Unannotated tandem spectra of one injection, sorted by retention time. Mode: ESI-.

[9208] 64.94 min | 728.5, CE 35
Dominant, > 50 %	267.2
Major, 15–50 %	281.1 478.2
Minor, 4–15 %	268.3 282.1 659.2 479.3 464.2
Trace, ≤ 4 %	710.0 660.3 295.3 253.2 460.3 667.2

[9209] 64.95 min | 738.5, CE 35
Dominant, > 50 %	279.2
Minor, 4–15 %	280.2 476.2
Trace, ≤ 4 %	719.3 477.2

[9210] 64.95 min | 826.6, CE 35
Dominant, > 50 %	766.3
Major, 15–50 %	767.4 764.3 765.5
Trace, ≤ 4 %	779.0

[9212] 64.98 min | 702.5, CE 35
Dominant, > 50 %	267.2
Major, 15–50 %	255.2 452.3
Minor, 4–15 %	268.3
Trace, ≤ 4 %	256.2 453.2 684.5

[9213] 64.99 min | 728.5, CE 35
Dominant, > 50 %	267.2
Major, 15–50 %	281.2 478.3
Minor, 4–15 %	268.3 659.1 282.2 710.1 479.3
Trace, ≤ 4 %	660.2 464.1 295.2 661.3

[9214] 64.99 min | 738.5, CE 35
Dominant, > 50 %	279.2
Major, 15–50 %	280.3
Minor, 4–15 %	476.1 477.2

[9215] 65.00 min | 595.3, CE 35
Dominant, > 50 %	315.1 240.9
Major, 15–50 %	223.0 279.2 550.8
Minor, 4–15 %	316.1 333.1 548.9 536.0 577.4 526.7 415.2 549.9 526.0

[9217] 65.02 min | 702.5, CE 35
Dominant, > 50 %	267.2
Major, 15–50 %	255.2
Minor, 4–15 %	452.1 268.2 256.2
Trace, ≤ 4 %	453.2

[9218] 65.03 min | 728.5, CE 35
Dominant, > 50 %	267.2
Major, 15–50 %	281.2 478.1
Minor, 4–15 %	268.2 659.2 282.3 464.2 660.4
Trace, ≤ 4 %	710.1 479.1 295.2 668.1

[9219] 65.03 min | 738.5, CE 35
Dominant, > 50 %	279.2
Major, 15–50 %	476.1 280.3
Trace, ≤ 4 %	458.2 477.2

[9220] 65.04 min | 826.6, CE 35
Dominant, > 50 %	766.4
Major, 15–50 %	764.3 767.3 765.7
Minor, 4–15 %	779.5
Trace, ≤ 4 %	763.3 780.4 806.3

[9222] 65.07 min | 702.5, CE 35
Dominant, > 50 %	267.1
Major, 15–50 %	255.2 452.1
Minor, 4–15 %	268.2 256.2
Trace, ≤ 4 %	453.2

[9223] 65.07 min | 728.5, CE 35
Dominant, > 50 %	267.2
Major, 15–50 %	281.2 478.2 268.3
Minor, 4–15 %	659.2 282.3 479.2 464.2
Trace, ≤ 4 %	660.4 710.2

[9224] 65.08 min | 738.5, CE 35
Dominant, > 50 %	279.2
Major, 15–50 %	280.3
Minor, 4–15 %	476.1
Trace, ≤ 4 %	477.3 458.1

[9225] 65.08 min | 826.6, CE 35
Dominant, > 50 %	766.4
Major, 15–50 %	767.3 765.6 764.4
Trace, ≤ 4 %	779.6 780.6

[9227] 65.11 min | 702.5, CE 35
Dominant, > 50 %	267.2
Major, 15–50 %	255.3 452.2 268.3
Trace, ≤ 4 %	623.2 256.3

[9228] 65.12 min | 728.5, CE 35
Dominant, > 50 %	267.1
Major, 15–50 %	281.2
Minor, 4–15 %	478.3 268.3 282.2 659.1 464.2 479.3
Trace, ≤ 4 %	710.1 660.2 295.2

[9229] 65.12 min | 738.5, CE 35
Dominant, > 50 %	279.2
Major, 15–50 %	280.2 476.2
Trace, ≤ 4 %	477.2 458.3

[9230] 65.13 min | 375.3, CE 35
Dominant, > 50 %	330.9 359.1
Major, 15–50 %	357.6 328.7 330.0 316.1 310.9 138.9
Minor, 4–15 %	285.1 308.0 312.8 331.6 343.9 306.7

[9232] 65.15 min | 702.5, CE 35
Dominant, > 50 %	267.2
Major, 15–50 %	255.2 268.3
Minor, 4–15 %	452.2 256.2
Trace, ≤ 4 %	453.3 683.4

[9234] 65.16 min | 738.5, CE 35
Dominant, > 50 %	279.2
Major, 15–50 %	476.3 280.3
Minor, 4–15 %	477.3
Trace, ≤ 4 %	720.8

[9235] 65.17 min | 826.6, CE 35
Dominant, > 50 %	766.3
Major, 15–50 %	764.3 767.3 765.5
Minor, 4–15 %	780.3
Trace, ≤ 4 %	806.2 279.2 779.1

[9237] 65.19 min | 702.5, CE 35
Dominant, > 50 %	267.2
Major, 15–50 %	255.2 452.2
Minor, 4–15 %	268.2 453.3 256.3

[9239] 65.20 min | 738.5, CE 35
Dominant, > 50 %	279.2
Major, 15–50 %	476.2
Minor, 4–15 %	280.3
Trace, ≤ 4 %	477.3

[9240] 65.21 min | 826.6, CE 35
Dominant, > 50 %	766.3
Major, 15–50 %	767.3 764.4
Minor, 4–15 %	765.3
Trace, ≤ 4 %	779.3

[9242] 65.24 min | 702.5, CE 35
Dominant, > 50 %	267.2
Major, 15–50 %	255.2 268.2 452.2
Trace, ≤ 4 %	453.3 256.2 434.2

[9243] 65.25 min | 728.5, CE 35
Dominant, > 50 %	267.1 281.2
Major, 15–50 %	478.2
Minor, 4–15 %	268.2 659.1 282.3 464.1
Trace, ≤ 4 %	660.2 709.5 479.3 253.1 295.3 668.2

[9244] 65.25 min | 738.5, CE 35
Dominant, > 50 %	279.1
Major, 15–50 %	280.2 476.3
Trace, ≤ 4 %	477.3

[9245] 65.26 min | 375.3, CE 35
Dominant, > 50 %	330.9 328.7 329.8
Major, 15–50 %	357.3 316.7 311.0 308.1 359.1 332.0
Minor, 4–15 %	342.9 375.6 302.6 132.7 358.1

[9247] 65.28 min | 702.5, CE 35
Dominant, > 50 %	267.1
Major, 15–50 %	255.2
Minor, 4–15 %	452.2 268.1
Trace, ≤ 4 %	256.2 453.2 685.5

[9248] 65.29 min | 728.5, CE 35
Dominant, > 50 %	267.2
Major, 15–50 %	281.2 478.2 268.3
Minor, 4–15 %	659.1 282.3 660.4 479.3
Trace, ≤ 4 %	464.2 709.6 295.3

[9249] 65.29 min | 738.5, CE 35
Dominant, > 50 %	279.1
Major, 15–50 %	476.2 280.2
Trace, ≤ 4 %	458.2

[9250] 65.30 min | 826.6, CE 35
Dominant, > 50 %	766.3
Major, 15–50 %	764.3 767.3 765.5
Trace, ≤ 4 %	778.3 779.3 807.2

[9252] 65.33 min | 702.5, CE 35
Dominant, > 50 %	267.2
Major, 15–50 %	255.1 452.1 268.2
Trace, ≤ 4 %	256.1 464.3 453.2 445.9

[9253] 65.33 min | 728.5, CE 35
Dominant, > 50 %	267.3 281.2
Major, 15–50 %	268.3 478.2
Minor, 4–15 %	282.2 659.2 710.0 660.4 479.2
Trace, ≤ 4 %	668.1 464.3 680.6 592.2

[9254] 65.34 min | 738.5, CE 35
Dominant, > 50 %	279.2
Major, 15–50 %	476.2
Minor, 4–15 %	280.3
Trace, ≤ 4 %	458.1

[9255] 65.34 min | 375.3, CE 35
Dominant, > 50 %	330.8 329.9 328.8 306.9
Major, 15–50 %	358.1 331.8 312.9 308.0 359.2 332.8
Minor, 4–15 %	255.3 234.0 360.7 233.2

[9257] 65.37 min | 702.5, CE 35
Dominant, > 50 %	267.2
Major, 15–50 %	255.2 452.2
Minor, 4–15 %	268.3 256.3
Trace, ≤ 4 %	683.4 453.1

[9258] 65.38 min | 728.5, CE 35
Dominant, > 50 %	267.2
Major, 15–50 %	281.2 478.2
Minor, 4–15 %	268.3 659.2 282.3 479.3
Trace, ≤ 4 %	464.2 253.3 660.4 710.3

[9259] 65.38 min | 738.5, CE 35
Dominant, > 50 %	279.2
Major, 15–50 %	476.2 280.3
Minor, 4–15 %	477.2
Trace, ≤ 4 %	458.3

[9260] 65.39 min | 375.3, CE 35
Dominant, > 50 %	329.9 358.1
Major, 15–50 %	331.4 330.8 329.0 310.0 316.6 359.2 357.3 290.7 356.3 332.6
Minor, 4–15 %	223.3 297.4

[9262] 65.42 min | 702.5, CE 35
Dominant, > 50 %	267.2
Major, 15–50 %	255.2 452.2 268.3
Minor, 4–15 %	256.3
Trace, ≤ 4 %	453.2

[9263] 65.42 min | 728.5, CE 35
Dominant, > 50 %	267.1
Major, 15–50 %	281.1 478.2
Minor, 4–15 %	268.2 659.2 282.2
Trace, ≤ 4 %	464.2 668.2 660.3 295.3 709.6 479.2

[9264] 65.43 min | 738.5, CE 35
Dominant, > 50 %	279.1
Minor, 4–15 %	476.1 280.3

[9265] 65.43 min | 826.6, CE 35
Dominant, > 50 %	766.4
Major, 15–50 %	764.2 767.4 765.5
Trace, ≤ 4 %	780.1 778.0

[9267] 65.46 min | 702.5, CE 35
Dominant, > 50 %	267.1
Major, 15–50 %	255.2 452.1
Minor, 4–15 %	268.3
Trace, ≤ 4 %	256.3 453.1

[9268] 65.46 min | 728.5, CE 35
Dominant, > 50 %	267.1
Major, 15–50 %	281.1 478.2
Minor, 4–15 %	268.2 659.2 282.3 709.9
Trace, ≤ 4 %	479.3 464.2 660.3 295.1

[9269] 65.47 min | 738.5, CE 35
Dominant, > 50 %	279.2
Minor, 4–15 %	476.1 280.3
Trace, ≤ 4 %	477.2

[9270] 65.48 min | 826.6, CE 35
Dominant, > 50 %	766.4
Major, 15–50 %	764.3 767.4 765.5
Trace, ≤ 4 %	780.2 806.4

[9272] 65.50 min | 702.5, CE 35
Dominant, > 50 %	267.2
Major, 15–50 %	255.2 268.2
Minor, 4–15 %	452.2 256.2
Trace, ≤ 4 %	453.2

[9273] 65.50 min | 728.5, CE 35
Dominant, > 50 %	267.1
Major, 15–50 %	281.2
Minor, 4–15 %	478.3 268.2 659.1 282.1 660.4
Trace, ≤ 4 %	464.1 710.0 479.2 295.3 661.3 668.2

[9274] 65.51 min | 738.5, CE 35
Dominant, > 50 %	279.2
Major, 15–50 %	476.2 280.3
Trace, ≤ 4 %	477.3

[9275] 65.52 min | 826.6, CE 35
Dominant, > 50 %	766.3
Major, 15–50 %	764.2 767.4
Minor, 4–15 %	765.4
Trace, ≤ 4 %	779.4 806.4

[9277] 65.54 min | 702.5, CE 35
Dominant, > 50 %	267.2
Major, 15–50 %	255.2 452.1 268.2
Minor, 4–15 %	256.2
Trace, ≤ 4 %	423.3 453.2 434.2

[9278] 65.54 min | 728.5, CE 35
Dominant, > 50 %	267.2
Major, 15–50 %	281.2 478.2 268.3
Minor, 4–15 %	282.3 659.2 464.1 660.3
Trace, ≤ 4 %	295.2 479.2 253.2

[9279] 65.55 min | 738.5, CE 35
Dominant, > 50 %	279.2
Major, 15–50 %	280.3
Minor, 4–15 %	476.1 477.1
Trace, ≤ 4 %	458.3 669.2

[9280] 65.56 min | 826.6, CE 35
Dominant, > 50 %	766.3
Major, 15–50 %	764.3 767.3 765.6
Trace, ≤ 4 %	779.6 780.5 806.3 807.3 279.2

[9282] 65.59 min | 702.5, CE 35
Dominant, > 50 %	267.2
Major, 15–50 %	255.2 268.2
Minor, 4–15 %	452.2
Trace, ≤ 4 %	256.2 453.2

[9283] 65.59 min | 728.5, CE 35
Dominant, > 50 %	267.2
Major, 15–50 %	281.2 478.1 268.2
Minor, 4–15 %	659.2 282.3 709.9 464.2
Trace, ≤ 4 %	660.3 479.2 295.4 460.3 667.7

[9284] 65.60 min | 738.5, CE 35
Dominant, > 50 %	279.2
Major, 15–50 %	476.2 280.3
Trace, ≤ 4 %	477.3 458.1

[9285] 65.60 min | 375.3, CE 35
Dominant, > 50 %	330.8 329.8 329.0 358.0
Major, 15–50 %	359.0 318.8 334.0 307.0 312.0 315.0 356.2
Minor, 4–15 %	331.8 292.0 131.9

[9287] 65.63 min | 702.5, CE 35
Dominant, > 50 %	267.2
Major, 15–50 %	255.2 452.1
Minor, 4–15 %	268.2 256.3
Trace, ≤ 4 %	453.3 434.3 685.4

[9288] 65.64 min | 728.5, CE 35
Dominant, > 50 %	267.1 281.1
Major, 15–50 %	478.2 268.2
Minor, 4–15 %	659.2 282.2 464.2 709.9
Trace, ≤ 4 %	479.2 660.4 295.2

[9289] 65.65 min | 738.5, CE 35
Dominant, > 50 %	279.2
Major, 15–50 %	476.1 280.3
Trace, ≤ 4 %	477.3 458.3

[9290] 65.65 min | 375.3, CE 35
Dominant, > 50 %	330.6 357.4 328.7 329.6
Major, 15–50 %	307.1 358.1 359.2 317.0 280.0 332.0 291.0 233.1
Minor, 4–15 %	310.0 327.7

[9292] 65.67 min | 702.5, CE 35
Dominant, > 50 %	267.2
Major, 15–50 %	255.2 268.2 452.2
Minor, 4–15 %	256.3
Trace, ≤ 4 %	464.1 685.7 453.2 434.2

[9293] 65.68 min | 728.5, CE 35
Dominant, > 50 %	267.2
Major, 15–50 %	281.2 478.2
Minor, 4–15 %	268.3 282.3 659.2 464.2 660.4
Trace, ≤ 4 %	479.3 710.2 295.3 460.2

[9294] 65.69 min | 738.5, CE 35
Dominant, > 50 %	279.2
Major, 15–50 %	476.2
Minor, 4–15 %	280.2
Trace, ≤ 4 %	477.2

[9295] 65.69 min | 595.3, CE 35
Dominant, > 50 %	315.0 241.0
Major, 15–50 %	279.2 223.1 333.1
Minor, 4–15 %	549.1 526.9 316.0 415.1 280.2 241.9
Trace, ≤ 4 %	517.4 304.3 207.0

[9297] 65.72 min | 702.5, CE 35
Dominant, > 50 %	267.2
Major, 15–50 %	255.2 452.2 268.2
Minor, 4–15 %	256.3
Trace, ≤ 4 %	453.3 685.5 657.0 684.3

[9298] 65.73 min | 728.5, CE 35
Dominant, > 50 %	267.1
Major, 15–50 %	281.2 478.1
Minor, 4–15 %	268.1 659.2 282.2
Trace, ≤ 4 %	479.3 295.3 660.2

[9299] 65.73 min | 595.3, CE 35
Dominant, > 50 %	315.1 241.0
Major, 15–50 %	279.2 223.0
Minor, 4–15 %	316.1 415.1 280.3 333.1
Trace, ≤ 4 %	526.6 578.8 531.2 259.1 242.1 452.7

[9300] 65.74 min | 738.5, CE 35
Dominant, > 50 %	279.1
Major, 15–50 %	280.2
Minor, 4–15 %	476.2
Trace, ≤ 4 %	458.2 477.2 690.8

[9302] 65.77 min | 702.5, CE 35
Dominant, > 50 %	267.2
Major, 15–50 %	255.2 452.2
Minor, 4–15 %	268.3 453.3
Trace, ≤ 4 %	256.3

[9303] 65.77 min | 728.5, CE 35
Dominant, > 50 %	267.2 281.2
Major, 15–50 %	478.2
Minor, 4–15 %	268.3 659.2 282.3 479.3 464.2 710.0
Trace, ≤ 4 %	295.3 668.1 660.3 681.2 460.2

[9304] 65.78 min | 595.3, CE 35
Dominant, > 50 %	315.0 241.0
Major, 15–50 %	222.9 279.3
Minor, 4–15 %	333.1 280.3 316.0 241.9 415.1 548.9
Trace, ≤ 4 %	452.7 577.3 531.0 536.1

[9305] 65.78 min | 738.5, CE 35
Dominant, > 50 %	279.2
Major, 15–50 %	476.2 280.3
Trace, ≤ 4 %	477.2 458.3

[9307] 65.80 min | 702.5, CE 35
Dominant, > 50 %	267.1
Major, 15–50 %	255.1
Minor, 4–15 %	268.2 452.1
Trace, ≤ 4 %	256.2 657.1

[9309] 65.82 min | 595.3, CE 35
Dominant, > 50 %	314.9 240.9
Major, 15–50 %	279.3 222.9
Minor, 4–15 %	333.1 280.3 316.1 526.6 577.2 415.3 452.9
Trace, ≤ 4 %	242.1 527.7 433.2

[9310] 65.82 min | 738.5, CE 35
Dominant, > 50 %	279.2
Minor, 4–15 %	280.1 476.1
Trace, ≤ 4 %	477.2 458.3

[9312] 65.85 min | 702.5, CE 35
Dominant, > 50 %	267.2
Major, 15–50 %	255.3 452.2
Minor, 4–15 %	268.2 256.3
Trace, ≤ 4 %	453.1 464.0

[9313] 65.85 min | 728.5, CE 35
Dominant, > 50 %	267.2
Major, 15–50 %	281.2 478.2
Minor, 4–15 %	268.3 659.4 282.3 464.2
Trace, ≤ 4 %	660.3 680.5

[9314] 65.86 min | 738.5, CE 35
Dominant, > 50 %	279.2
Minor, 4–15 %	280.3 476.1
Trace, ≤ 4 %	477.1 458.3

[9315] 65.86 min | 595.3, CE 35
Dominant, > 50 %	315.0 240.9
Major, 15–50 %	279.2 223.1 415.1 316.1 333.2
Minor, 4–15 %	526.8 577.3 534.9 579.0 536.1 280.3 549.7

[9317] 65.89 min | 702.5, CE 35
Dominant, > 50 %	267.2
Major, 15–50 %	255.1 268.3
Minor, 4–15 %	452.2 256.3
Trace, ≤ 4 %	453.2 685.5

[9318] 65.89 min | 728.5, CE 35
Dominant, > 50 %	267.2 281.2
Major, 15–50 %	478.1
Minor, 4–15 %	268.3 282.3 659.3 479.2 710.0 660.4
Trace, ≤ 4 %	295.3 668.1 464.3 460.2

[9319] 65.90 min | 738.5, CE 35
Dominant, > 50 %	279.2
Major, 15–50 %	280.2
Minor, 4–15 %	476.2
Trace, ≤ 4 %	477.1

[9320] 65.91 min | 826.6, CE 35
Dominant, > 50 %	766.3
Major, 15–50 %	764.3 767.3 765.5
Minor, 4–15 %	806.3
Trace, ≤ 4 %	780.1

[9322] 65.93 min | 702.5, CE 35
Dominant, > 50 %	267.2
Major, 15–50 %	255.2 268.2 452.1
Trace, ≤ 4 %	453.2 256.3 685.5

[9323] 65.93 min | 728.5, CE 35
Dominant, > 50 %	267.1
Major, 15–50 %	281.2 478.2
Minor, 4–15 %	268.2 659.2 282.3
Trace, ≤ 4 %	464.2 479.2 710.2 709.4 295.3

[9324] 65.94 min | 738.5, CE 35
Dominant, > 50 %	279.2
Minor, 4–15 %	476.2 280.2
Trace, ≤ 4 %	477.3 458.3

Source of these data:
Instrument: Thermo Scientific LTQ FT
